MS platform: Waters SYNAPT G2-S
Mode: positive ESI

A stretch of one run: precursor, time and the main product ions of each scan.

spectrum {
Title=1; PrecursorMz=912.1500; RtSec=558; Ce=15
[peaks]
79.055:949
120.079:503
215.023:999
790.560:464
810.113:602
817.122:566
827.306:909
866.466:536
883.046:445
899.395:406
899.911:639
905.774:659
908.102:803
908.474:442
}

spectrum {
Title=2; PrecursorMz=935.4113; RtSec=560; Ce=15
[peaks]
815.352:550
825.424:613
853.377:428
856.730:456
869.226:496
885.074:528
906.205:598
911.252:561
915.963:999
920.699:430
920.733:515
921.645:500
932.714:599
933.611:416
}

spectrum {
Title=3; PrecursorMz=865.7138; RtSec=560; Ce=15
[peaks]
84.081:597
86.096:683
129.100:599
614.778:687
727.562:588
745.266:658
762.690:666
773.901:656
789.340:999
824.716:609
833.239:704
837.445:607
843.976:647
854.407:784
}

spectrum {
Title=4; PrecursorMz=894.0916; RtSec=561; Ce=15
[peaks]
59.032:696
64.920:528
120.113:999
755.456:546
769.572:693
784.165:579
819.066:688
821.451:516
845.675:477
862.770:640
865.017:520
865.184:562
869.913:518
885.310:578
}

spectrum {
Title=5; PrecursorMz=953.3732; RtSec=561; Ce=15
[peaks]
814.424:939
825.363:423
834.285:482
867.893:999
883.038:450
894.865:440
895.442:421
899.874:461
918.471:686
921.954:481
924.299:561
935.434:507
941.850:456
953.368:739
}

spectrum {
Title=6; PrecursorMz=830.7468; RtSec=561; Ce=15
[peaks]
86.096:999
120.080:837
129.102:822
136.075:938
709.750:646
713.979:547
744.559:720
761.410:785
768.945:763
795.565:607
806.565:983
810.046:596
817.837:760
828.890:590
}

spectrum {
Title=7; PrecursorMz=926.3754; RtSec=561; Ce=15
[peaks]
627.780:677
785.882:786
810.787:783
811.889:999
827.997:812
832.238:635
840.978:870
846.222:798
863.630:730
882.051:705
917.337:691
918.187:823
919.981:694
922.662:685
}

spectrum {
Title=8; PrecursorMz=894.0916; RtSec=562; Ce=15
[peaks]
70.065:457
120.080:657
129.102:711
709.128:553
715.211:999
747.051:699
777.735:470
839.869:508
862.432:482
870.444:636
874.050:501
876.087:748
881.021:512
887.821:501
}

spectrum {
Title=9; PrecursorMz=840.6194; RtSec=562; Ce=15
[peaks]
84.081:591
86.097:700
120.080:742
129.102:579
757.385:639
782.814:729
786.846:999
793.520:980
799.296:527
804.981:611
819.573:561
825.807:518
826.420:664
826.939:616
}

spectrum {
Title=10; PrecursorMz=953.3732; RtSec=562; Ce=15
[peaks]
774.579:478
845.281:545
895.352:533
934.855:503
935.867:999
941.828:765
944.049:556
947.532:512
947.847:516
948.205:515
949.362:463
950.924:553
951.673:769
953.370:841
}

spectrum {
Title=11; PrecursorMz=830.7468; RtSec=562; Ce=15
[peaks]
86.095:462
120.081:559
136.075:570
651.123:464
659.461:455
691.648:433
772.391:465
776.121:519
780.628:446
786.376:535
799.108:437
821.576:606
827.721:999
827.856:742
}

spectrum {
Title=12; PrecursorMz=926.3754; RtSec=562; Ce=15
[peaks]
804.612:500
844.373:509
845.243:468
845.532:509
865.959:528
875.145:631
909.204:749
909.399:998
914.006:624
916.969:611
920.610:581
923.392:646
924.236:999
924.742:683
}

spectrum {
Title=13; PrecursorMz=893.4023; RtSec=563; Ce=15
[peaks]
57.933:640
88.884:559
137.158:578
782.593:750
782.983:592
783.513:878
787.749:719
801.594:605
811.135:997
846.693:608
852.828:590
861.072:999
889.992:588
891.109:622
}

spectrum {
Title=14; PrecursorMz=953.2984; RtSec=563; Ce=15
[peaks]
717.426:763
774.307:770
886.171:922
897.882:916
899.692:679
916.489:826
922.937:822
926.512:835
932.625:999
935.650:734
944.336:758
945.527:722
948.859:679
953.295:657
}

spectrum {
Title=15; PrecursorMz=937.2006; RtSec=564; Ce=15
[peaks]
715.971:616
748.760:399
822.761:601
841.148:573
858.350:875
862.894:668
865.120:381
875.539:417
878.984:444
885.690:382
904.259:449
910.972:460
914.467:999
915.206:380
}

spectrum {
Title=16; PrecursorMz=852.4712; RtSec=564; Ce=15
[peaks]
86.097:595
120.080:759
656.796:600
659.952:615
693.660:731
728.960:775
733.392:626
747.431:813
774.576:608
807.722:816
811.447:999
814.126:594
816.608:672
844.239:695
}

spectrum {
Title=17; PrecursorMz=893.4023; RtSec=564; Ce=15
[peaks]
86.096:384
129.103:967
717.434:416
761.680:468
762.682:411
811.104:490
819.120:374
821.341:999
857.751:444
868.106:563
872.845:645
880.308:395
880.896:465
891.123:414
}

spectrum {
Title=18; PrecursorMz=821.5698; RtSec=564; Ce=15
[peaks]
70.066:522
86.096:703
129.102:728
680.120:656
686.617:472
746.717:483
763.044:635
766.272:491
781.194:483
791.315:762
798.637:812
803.528:560
811.567:999
819.698:749
}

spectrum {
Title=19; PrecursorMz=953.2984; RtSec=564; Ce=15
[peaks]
791.210:999
808.966:665
821.796:591
824.498:521
829.961:621
873.549:703
887.950:534
915.936:813
936.772:600
943.196:801
944.724:770
949.998:577
950.621:787
951.178:543
}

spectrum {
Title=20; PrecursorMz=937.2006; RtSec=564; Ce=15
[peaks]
120.081:624
710.036:695
775.495:596
804.712:578
841.548:542
846.745:562
850.730:774
883.519:793
897.112:960
911.963:529
919.629:546
930.599:719
932.300:808
932.605:999
}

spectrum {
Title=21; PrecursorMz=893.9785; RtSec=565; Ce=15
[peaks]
57.043:780
64.088:754
799.110:893
801.318:768
807.525:863
830.043:715
850.895:912
857.804:804
858.523:908
864.818:816
872.987:905
878.867:999
885.836:767
889.764:818
}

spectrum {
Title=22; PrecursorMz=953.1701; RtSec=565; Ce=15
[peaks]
129.103:539
681.938:415
769.630:722
792.550:389
823.068:470
858.223:396
865.152:999
900.445:453
923.510:456
925.353:554
937.741:392
946.712:456
950.466:569
953.177:847
}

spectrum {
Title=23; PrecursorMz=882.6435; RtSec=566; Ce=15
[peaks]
120.081:999
728.875:558
742.205:567
792.698:479
797.706:496
798.209:687
830.138:565
832.018:578
833.169:828
836.364:494
853.841:541
867.198:528
877.442:933
879.237:828
}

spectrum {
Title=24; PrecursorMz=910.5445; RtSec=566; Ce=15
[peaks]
86.096:555
756.183:573
758.417:580
791.500:999
818.487:570
843.086:514
853.418:860
860.667:592
879.184:761
893.283:709
900.412:672
902.203:534
905.907:644
906.288:607
}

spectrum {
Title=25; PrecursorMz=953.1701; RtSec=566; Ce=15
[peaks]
779.249:555
876.137:410
881.357:450
887.090:510
892.138:500
910.412:454
928.782:536
940.446:817
945.600:646
949.609:999
950.210:800
950.966:629
951.506:475
953.164:578
}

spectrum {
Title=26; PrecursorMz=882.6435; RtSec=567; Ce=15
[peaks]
86.096:368
662.161:462
703.296:603
757.878:393
765.757:399
776.052:565
796.339:438
839.652:328
858.070:999
861.071:422
868.157:388
873.033:366
880.572:372
881.134:522
}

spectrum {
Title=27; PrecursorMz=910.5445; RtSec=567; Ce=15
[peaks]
690.674:573
747.334:438
766.773:451
789.618:775
811.233:453
832.870:438
843.183:441
875.096:788
876.106:999
879.000:435
886.447:456
893.088:454
904.238:660
907.637:432
}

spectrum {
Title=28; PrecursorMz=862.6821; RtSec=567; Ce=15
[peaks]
120.081:380
129.101:375
550.960:481
749.168:382
773.804:374
786.355:771
814.425:999
823.565:762
830.490:577
835.644:360
840.116:439
852.630:372
855.396:471
861.050:537
}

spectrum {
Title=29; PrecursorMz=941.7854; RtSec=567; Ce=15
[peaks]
798.163:787
803.949:874
829.883:763
855.883:767
857.116:995
860.158:770
868.563:765
884.894:915
885.690:895
897.643:762
910.942:955
914.850:999
934.121:881
936.413:914
}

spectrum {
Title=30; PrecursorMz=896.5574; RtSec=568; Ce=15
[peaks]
84.080:561
86.097:459
120.081:413
732.933:414
803.564:757
808.989:474
837.032:504
849.203:999
851.437:538
859.084:531
862.769:406
886.282:402
890.125:419
891.410:630
}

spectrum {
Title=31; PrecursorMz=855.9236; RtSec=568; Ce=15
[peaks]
120.082:688
695.344:351
717.379:417
746.806:336
768.611:410
785.664:670
795.540:371
802.512:370
805.926:665
809.807:999
817.324:353
829.552:476
841.815:361
846.177:324
}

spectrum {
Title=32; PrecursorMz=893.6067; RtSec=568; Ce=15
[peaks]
86.097:477
129.101:453
136.076:531
783.881:757
834.596:636
840.560:416
853.479:846
853.692:495
871.315:467
880.970:429
882.156:671
890.008:540
891.689:999
891.971:642
}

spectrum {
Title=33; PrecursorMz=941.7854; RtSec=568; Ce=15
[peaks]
827.438:522
827.696:490
840.509:523
849.251:477
853.564:527
864.247:999
870.141:520
888.355:573
906.245:606
925.812:664
931.631:629
934.048:550
935.072:527
935.564:515
}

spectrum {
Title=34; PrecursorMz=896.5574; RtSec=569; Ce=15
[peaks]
129.103:720
756.580:514
764.856:516
794.430:546
806.931:619
819.620:825
824.452:747
825.741:521
853.661:575
861.223:533
871.580:669
873.245:720
881.013:558
888.255:999
}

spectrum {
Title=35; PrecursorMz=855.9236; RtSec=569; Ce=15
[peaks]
120.081:696
648.436:440
685.844:471
702.317:479
723.573:753
737.201:592
806.510:458
816.567:534
829.019:966
831.095:665
845.007:454
845.173:999
846.803:764
853.690:489
}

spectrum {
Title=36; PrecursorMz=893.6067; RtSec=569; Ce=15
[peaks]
120.081:433
129.102:502
765.404:623
821.139:444
848.764:761
860.382:407
863.256:999
869.542:432
873.927:576
877.457:544
879.010:475
879.099:447
883.330:440
890.716:529
}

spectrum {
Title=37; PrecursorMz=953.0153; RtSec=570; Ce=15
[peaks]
60.965:769
813.047:999
816.679:814
826.030:670
826.476:831
831.595:715
853.341:755
866.462:793
885.652:789
915.090:907
923.685:818
933.847:692
935.526:691
945.473:904
}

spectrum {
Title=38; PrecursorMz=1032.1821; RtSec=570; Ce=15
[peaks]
757.872:470
870.193:601
879.632:643
924.272:517
932.513:460
935.191:579
959.104:999
976.984:513
983.160:664
997.918:530
1014.966:501
1023.173:453
1025.287:794
1030.320:482
}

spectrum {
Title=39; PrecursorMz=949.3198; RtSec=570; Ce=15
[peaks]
86.097:999
115.061:683
120.080:633
739.501:628
801.420:676
824.070:844
879.614:796
909.998:984
911.008:660
934.743:708
937.078:774
940.329:878
941.846:642
946.909:735
}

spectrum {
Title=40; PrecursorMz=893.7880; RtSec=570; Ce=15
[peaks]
84.080:385
129.102:362
752.107:540
768.206:373
790.396:381
831.237:360
860.623:365
868.126:400
868.816:429
874.305:371
883.273:488
887.665:364
893.779:999
893.795:452
}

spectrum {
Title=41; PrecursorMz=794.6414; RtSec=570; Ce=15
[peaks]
84.082:514
120.081:473
129.102:681
136.074:508
685.362:484
692.023:451
713.973:426
746.606:569
759.786:483
762.404:461
776.905:562
785.190:548
785.296:540
792.682:999
}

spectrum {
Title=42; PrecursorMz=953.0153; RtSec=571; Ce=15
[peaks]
823.927:580
873.161:417
878.049:574
889.312:419
897.240:554
899.035:492
925.338:655
930.206:581
935.052:551
937.326:556
940.134:569
944.096:999
945.131:469
951.295:659
}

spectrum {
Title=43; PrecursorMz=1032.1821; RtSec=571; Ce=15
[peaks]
766.586:449
864.471:762
904.451:552
910.484:576
913.140:760
915.985:470
982.112:807
1001.053:823
1002.112:437
1010.381:460
1016.520:783
1019.394:461
1025.919:999
1030.432:924
}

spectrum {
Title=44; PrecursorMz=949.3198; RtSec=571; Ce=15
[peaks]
136.075:379
713.522:679
749.680:432
782.226:417
830.812:443
839.325:462
851.513:484
887.767:421
888.786:644
906.496:405
924.462:510
931.600:999
944.828:494
947.383:611
}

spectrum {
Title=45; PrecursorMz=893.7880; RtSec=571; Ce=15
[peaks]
129.101:417
697.847:387
747.708:483
803.448:581
816.834:459
837.363:475
854.918:504
857.077:473
858.351:405
863.918:570
869.190:999
875.999:541
887.414:407
891.782:409
}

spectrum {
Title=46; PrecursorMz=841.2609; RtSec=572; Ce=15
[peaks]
60.017:706
95.922:467
110.850:728
424.823:739
724.988:504
750.834:695
766.861:662
797.936:760
806.076:999
830.144:819
831.066:462
831.225:902
837.471:912
838.318:606
}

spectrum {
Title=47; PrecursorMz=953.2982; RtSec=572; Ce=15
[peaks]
120.081:521
811.484:415
875.772:704
901.988:493
922.871:882
926.974:718
942.961:547
945.155:510
945.968:530
946.677:379
949.526:420
951.571:999
951.655:431
953.298:546
}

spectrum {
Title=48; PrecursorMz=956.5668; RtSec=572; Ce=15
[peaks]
697.812:453
774.677:386
810.208:953
815.211:415
831.089:999
864.505:356
868.395:359
868.900:367
882.725:563
910.837:621
918.798:390
927.273:570
933.969:378
951.488:476
}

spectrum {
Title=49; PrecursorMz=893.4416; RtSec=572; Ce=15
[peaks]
129.102:769
654.605:978
784.763:541
785.670:608
841.768:759
864.750:661
865.058:749
868.301:999
869.074:453
873.060:544
883.969:487
885.554:695
887.233:586
890.255:654
}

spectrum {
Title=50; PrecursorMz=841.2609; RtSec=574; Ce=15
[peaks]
120.080:746
129.103:485
656.839:535
661.082:452
788.607:462
788.831:772
798.906:999
824.508:395
830.137:969
830.816:649
835.922:488
839.044:373
839.145:966
839.442:485
}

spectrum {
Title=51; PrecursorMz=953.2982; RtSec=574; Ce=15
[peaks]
769.208:681
820.018:592
824.995:527
861.455:649
862.951:550
890.849:539
913.567:999
929.882:560
932.490:674
940.942:664
947.532:697
948.767:971
951.376:760
953.298:850
}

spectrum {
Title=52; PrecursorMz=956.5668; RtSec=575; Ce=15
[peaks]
136.074:518
833.762:440
858.786:414
890.275:379
892.062:471
896.913:464
937.167:588
940.071:411
942.391:370
943.767:400
947.015:567
947.500:417
951.742:490
953.623:999
}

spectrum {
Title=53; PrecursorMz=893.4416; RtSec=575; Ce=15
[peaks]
84.080:374
129.103:565
686.777:393
724.082:545
747.816:484
785.987:379
793.368:472
842.794:999
861.958:471
864.827:436
872.309:480
875.536:406
889.466:369
890.522:402
}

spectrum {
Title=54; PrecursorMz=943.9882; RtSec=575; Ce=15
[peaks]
720.634:346
740.059:457
827.727:465
829.549:502
865.386:582
881.869:679
887.818:443
895.177:490
895.860:603
902.189:999
913.140:352
917.458:574
935.194:794
942.029:411
}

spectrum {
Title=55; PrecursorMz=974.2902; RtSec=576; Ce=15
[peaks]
798.443:733
798.980:799
849.185:999
864.767:816
879.156:779
886.679:637
896.457:668
906.013:731
926.776:855
936.824:666
943.840:692
950.763:840
951.845:834
965.735:633
}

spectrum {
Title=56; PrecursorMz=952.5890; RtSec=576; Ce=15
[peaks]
261.078:999
836.893:960
907.407:591
908.338:734
918.969:380
927.626:538
930.213:637
931.496:944
931.795:647
938.154:531
940.695:413
947.490:468
948.155:486
951.026:472
}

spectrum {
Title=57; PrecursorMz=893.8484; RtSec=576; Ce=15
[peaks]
120.081:866
187.076:633
705.681:999
734.216:620
765.164:600
839.388:478
840.034:570
845.339:654
850.847:898
861.966:569
882.550:686
884.558:489
884.894:554
892.304:516
}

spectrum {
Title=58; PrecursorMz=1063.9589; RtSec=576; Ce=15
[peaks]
872.648:612
896.222:817
938.865:600
953.980:650
972.621:961
989.506:925
1001.443:578
1011.098:999
1021.947:682
1026.923:656
1032.780:855
1039.037:543
1040.451:684
1045.515:559
}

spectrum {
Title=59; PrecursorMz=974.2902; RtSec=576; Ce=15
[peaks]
801.125:439
882.324:999
889.091:489
891.445:436
930.467:476
931.453:440
947.121:552
958.911:698
959.018:431
960.377:432
961.232:380
966.596:482
968.511:385
971.537:934
}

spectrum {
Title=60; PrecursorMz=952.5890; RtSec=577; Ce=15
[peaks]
120.081:456
129.103:413
793.207:377
861.883:621
876.507:752
880.981:428
893.838:657
894.084:429
895.713:544
932.986:509
942.290:402
946.091:989
946.169:941
951.031:999
}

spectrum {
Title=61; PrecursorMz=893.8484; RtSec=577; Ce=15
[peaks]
120.080:569
136.074:404
758.450:367
774.765:616
798.422:811
811.754:350
824.492:415
826.470:519
837.773:364
844.830:999
879.710:758
881.480:574
883.290:350
893.851:983
}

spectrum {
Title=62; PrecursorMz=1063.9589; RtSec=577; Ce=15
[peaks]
687.814:554
831.996:453
832.776:547
870.213:553
924.959:382
931.847:421
945.003:414
972.144:512
994.196:475
997.178:440
1042.944:916
1049.013:494
1058.663:492
1060.668:999
}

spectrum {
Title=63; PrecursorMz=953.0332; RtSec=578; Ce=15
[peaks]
56.924:783
168.974:754
192.170:819
795.073:729
828.369:810
832.409:958
865.687:709
867.170:804
874.198:757
876.624:828
910.648:999
934.541:863
938.713:955
938.897:798
}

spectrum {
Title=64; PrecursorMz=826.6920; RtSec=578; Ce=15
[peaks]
117.024:658
120.081:675
129.101:805
136.076:999
150.079:828
611.820:550
748.521:562
761.813:663
765.374:741
781.172:599
790.933:521
812.431:530
821.949:924
823.294:530
}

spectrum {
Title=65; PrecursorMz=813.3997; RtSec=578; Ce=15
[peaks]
70.065:527
72.080:712
312.782:763
634.317:562
685.386:632
712.761:999
719.872:973
775.748:600
776.031:578
781.893:495
783.041:517
787.729:744
806.575:514
811.281:498
}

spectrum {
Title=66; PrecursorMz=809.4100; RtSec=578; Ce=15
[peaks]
629.071:484
663.170:733
730.744:865
734.559:464
735.275:468
739.424:664
745.391:999
758.271:659
760.142:526
762.863:704
770.397:460
773.404:470
787.845:446
803.366:454
}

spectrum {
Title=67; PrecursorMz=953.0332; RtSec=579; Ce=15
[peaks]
887.815:386
890.034:402
908.319:384
913.893:370
914.868:365
926.969:364
935.050:376
938.790:395
940.828:397
940.922:428
943.357:999
943.496:500
949.280:542
950.059:566
}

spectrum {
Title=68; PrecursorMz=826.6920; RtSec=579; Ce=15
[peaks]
84.080:529
86.096:557
129.101:814
136.077:586
398.394:518
709.715:580
720.100:539
758.987:565
761.405:984
763.340:918
784.675:532
803.099:664
806.540:577
825.172:999
}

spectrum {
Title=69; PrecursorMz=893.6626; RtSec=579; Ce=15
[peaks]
150.063:621
838.722:999
848.608:404
858.172:432
859.139:474
859.734:436
872.568:464
881.894:428
882.085:683
883.042:720
888.268:435
890.634:431
891.543:446
891.645:689
}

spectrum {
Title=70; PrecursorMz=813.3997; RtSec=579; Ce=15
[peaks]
70.066:463
120.081:999
136.076:905
703.592:545
714.101:432
725.230:658
737.939:633
743.267:584
769.396:508
776.070:435
793.000:630
793.608:773
803.435:511
810.594:466
}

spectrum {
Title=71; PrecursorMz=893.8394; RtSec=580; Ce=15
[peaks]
71.928:430
772.406:569
803.565:450
820.424:999
826.200:503
834.867:696
848.844:505
850.461:616
860.477:475
861.895:468
865.470:450
866.252:565
866.766:441
878.818:485
}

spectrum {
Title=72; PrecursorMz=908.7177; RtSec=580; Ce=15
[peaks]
86.098:363
120.082:517
697.918:423
754.549:592
755.205:522
755.849:361
774.126:397
799.850:999
820.547:510
865.654:391
868.121:399
882.636:365
889.591:405
904.949:500
}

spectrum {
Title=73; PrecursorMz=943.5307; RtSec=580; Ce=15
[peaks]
86.097:445
661.390:750
821.100:635
823.619:763
839.926:480
859.992:553
860.836:503
883.542:999
900.242:609
917.011:625
924.712:723
927.176:758
933.896:572
938.390:864
}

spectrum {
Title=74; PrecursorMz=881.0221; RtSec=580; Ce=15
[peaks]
86.097:697
349.958:634
758.173:731
777.895:858
796.771:575
803.410:695
803.586:541
820.715:619
831.832:746
834.436:512
848.895:573
849.401:619
854.488:999
866.722:840
}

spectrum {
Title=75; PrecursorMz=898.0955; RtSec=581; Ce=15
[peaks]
84.081:470
129.102:513
788.541:451
820.825:463
840.091:474
842.965:795
845.682:647
850.789:626
863.579:451
864.349:655
869.150:468
886.304:999
891.029:741
894.988:486
}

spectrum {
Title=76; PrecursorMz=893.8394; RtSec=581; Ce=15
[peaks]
78.973:694
764.929:527
785.950:999
805.125:879
808.407:796
829.363:574
837.992:703
841.826:570
857.876:859
875.246:564
882.182:847
885.651:597
888.620:790
891.598:877
}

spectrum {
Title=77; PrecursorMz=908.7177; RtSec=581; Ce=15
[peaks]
726.602:560
769.404:887
784.680:825
808.574:758
814.762:870
817.337:574
836.883:500
852.870:560
884.766:749
892.893:574
895.987:462
900.976:517
901.837:999
902.216:525
}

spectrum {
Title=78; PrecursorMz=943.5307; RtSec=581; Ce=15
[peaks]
129.101:586
697.518:688
761.955:999
783.935:824
844.356:936
845.270:826
850.134:970
860.989:986
866.189:740
874.460:803
882.109:750
885.270:782
928.767:708
933.039:638
}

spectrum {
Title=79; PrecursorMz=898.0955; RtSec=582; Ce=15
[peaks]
753.133:349
793.757:366
813.166:342
820.680:461
852.451:362
857.955:483
861.749:461
868.754:352
882.087:999
884.264:852
884.924:597
885.646:986
892.508:391
895.651:577
}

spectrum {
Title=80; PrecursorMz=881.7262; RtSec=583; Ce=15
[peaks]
129.101:786
708.284:999
747.008:832
808.431:661
812.190:760
818.277:812
821.784:878
836.345:672
845.949:691
853.441:812
863.586:698
870.809:639
872.348:681
875.749:907
}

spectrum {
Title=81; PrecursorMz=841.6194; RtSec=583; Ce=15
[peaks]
86.097:570
120.080:999
129.103:683
662.029:565
706.744:611
718.882:562
732.384:642
795.615:501
807.809:601
810.464:531
822.075:496
837.905:499
838.020:686
839.596:510
}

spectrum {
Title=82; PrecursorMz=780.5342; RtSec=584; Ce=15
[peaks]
70.065:508
84.080:846
136.073:677
170.204:999
609.539:467
657.490:462
679.573:467
701.296:483
712.977:454
715.696:524
764.131:813
770.419:458
775.866:479
777.779:479
}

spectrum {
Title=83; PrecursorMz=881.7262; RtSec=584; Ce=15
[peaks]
120.081:593
739.390:460
760.984:481
791.677:517
793.110:667
813.807:467
835.610:515
847.876:558
851.667:999
853.812:622
854.583:607
879.463:505
879.738:462
880.041:636
}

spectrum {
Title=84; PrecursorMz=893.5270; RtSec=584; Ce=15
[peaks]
69.004:552
118.093:803
763.491:577
816.976:702
820.456:755
821.965:773
824.109:834
831.938:807
832.441:821
834.766:999
866.659:779
878.576:655
890.034:952
891.051:873
}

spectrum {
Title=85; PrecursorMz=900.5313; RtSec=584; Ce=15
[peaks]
764.393:527
772.252:999
781.131:520
807.211:597
818.019:590
834.586:540
835.846:568
841.798:749
842.328:547
844.771:844
851.750:556
854.392:888
889.426:520
894.526:540
}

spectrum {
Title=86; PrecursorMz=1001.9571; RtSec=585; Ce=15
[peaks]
690.662:525
726.125:560
752.628:538
800.045:503
826.209:441
853.105:570
896.474:586
919.412:703
925.335:680
952.775:458
962.615:498
982.424:472
994.453:999
995.034:746
}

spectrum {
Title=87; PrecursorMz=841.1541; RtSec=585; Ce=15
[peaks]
84.082:419
110.070:345
120.082:382
129.101:574
698.739:444
777.187:410
794.042:350
815.552:999
820.518:412
821.752:395
826.806:381
830.092:636
839.255:373
839.367:376
}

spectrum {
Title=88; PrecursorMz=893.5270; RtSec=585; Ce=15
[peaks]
120.081:674
426.129:828
759.978:448
789.796:425
809.006:570
816.153:999
842.164:568
866.765:461
870.427:457
873.090:469
873.997:621
886.551:738
890.719:683
891.702:433
}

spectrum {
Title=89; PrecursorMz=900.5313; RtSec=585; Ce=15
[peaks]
70.065:582
700.214:796
742.852:453
749.239:999
767.541:584
784.470:509
809.398:449
827.389:453
839.407:483
862.008:768
885.859:456
893.169:462
898.465:473
898.963:715
}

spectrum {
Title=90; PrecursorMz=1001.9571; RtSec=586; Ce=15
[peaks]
815.268:654
880.698:669
919.498:707
920.940:563
933.397:580
967.096:641
970.890:832
981.023:515
983.749:783
989.495:563
995.628:662
999.566:614
1000.285:824
1000.326:999
}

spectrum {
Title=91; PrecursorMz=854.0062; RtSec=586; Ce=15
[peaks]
51.974:484
66.001:634
70.888:668
73.890:503
111.888:578
772.920:504
795.839:999
800.514:598
809.485:762
815.931:502
822.309:575
825.061:779
850.080:477
852.044:536
}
